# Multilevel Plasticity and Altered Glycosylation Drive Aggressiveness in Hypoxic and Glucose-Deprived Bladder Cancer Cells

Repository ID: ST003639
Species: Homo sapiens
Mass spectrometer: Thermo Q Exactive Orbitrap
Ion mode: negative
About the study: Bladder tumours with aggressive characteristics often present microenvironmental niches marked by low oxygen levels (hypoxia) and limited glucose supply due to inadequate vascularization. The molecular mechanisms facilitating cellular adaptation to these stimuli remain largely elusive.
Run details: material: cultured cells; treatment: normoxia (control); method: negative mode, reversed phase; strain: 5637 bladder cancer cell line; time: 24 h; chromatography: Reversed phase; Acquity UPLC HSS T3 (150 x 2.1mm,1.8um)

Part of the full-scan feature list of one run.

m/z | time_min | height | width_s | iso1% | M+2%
332.9228 | 0.74 | 7.1e6 | 5 | - | -
400.9103 | 0.74 | 6.8e6 | 5 | 5 | -
186.9292 | 0.74 | 8.6e5 | 6 | - | -
164.9565 | 0.76 | 1.0e7 | 4 | - | -
264.9351 | 0.76 | 4.5e6 | 5 | - | -
102.9556 | 0.76 | 2.8e6 | 4 | - | -
128.9587 | 0.76 | 2.5e6 | 4 | - | -
442.8952 | 0.76 | 9.4e5 | 5 | - | -
113.9798 | 0.76 | 8.2e5 | 5 | - | -
510.8827 | 0.76 | 8.2e5 | 5 | - | -
173.1040 | 0.76 | 8.0e5 | 9 | - | -
104.9529 | 0.78 | 9.7e6 | 4 | - | -
228.0645 | 0.78 | 1.6e6 | 4 | - | -
160.8416 | 0.80 | 8.3e7 | 4 | - | -
162.8385 | 0.80 | 7.6e7 | 4 | 2 | 31
215.0328 | 0.80 | 4.7e7 | 6 | 7 | 33
92.9269 | 0.80 | 4.0e7 | 5 | - | -
94.9240 | 0.80 | 2.8e7 | 6 | - | -
96.9685 | 0.80 | 2.4e7 | 5 | - | -
268.8017 | 0.80 | 8.5e6 | 4 | - | -
266.8046 | 0.80 | 5.6e6 | 4 | - | -
270.7988 | 0.80 | 5.5e6 | 4 | - | -
210.8423 | 0.80 | 3.9e6 | 5 | - | -
131.0454 | 0.80 | 3.2e6 | 6 | - | -
284.7757 | 0.80 | 3.1e6 | 4 | - | -
208.8452 | 0.80 | 2.9e6 | 5 | - | -
326.7605 | 0.80 | 2.3e6 | 4 | - | -
132.8670 | 0.80 | 2.0e6 | 11 | - | -
328.7576 | 0.80 | 1.9e6 | 4 | - | -
282.7785 | 0.80 | 1.8e6 | 4 | - | -
272.7959 | 0.80 | 1.8e6 | 4 | - | -
286.7729 | 0.80 | 1.8e6 | 5 | - | -
211.9709 | 0.80 | 1.4e6 | 5 | - | -
118.0500 | 0.80 | 1.3e6 | 5 | - | -
324.7635 | 0.80 | 1.0e6 | 7 | - | -
269.9302 | 0.80 | 9.3e5 | 5 | - | -
154.0616 | 0.80 | 9.3e5 | 6 | - | -
104.0343 | 0.80 | 9.1e5 | 6 | - | -
224.8193 | 0.80 | 7.5e5 | 5 | - | -
136.8624 | 0.80 | 7.1e5 | 5 | - | -
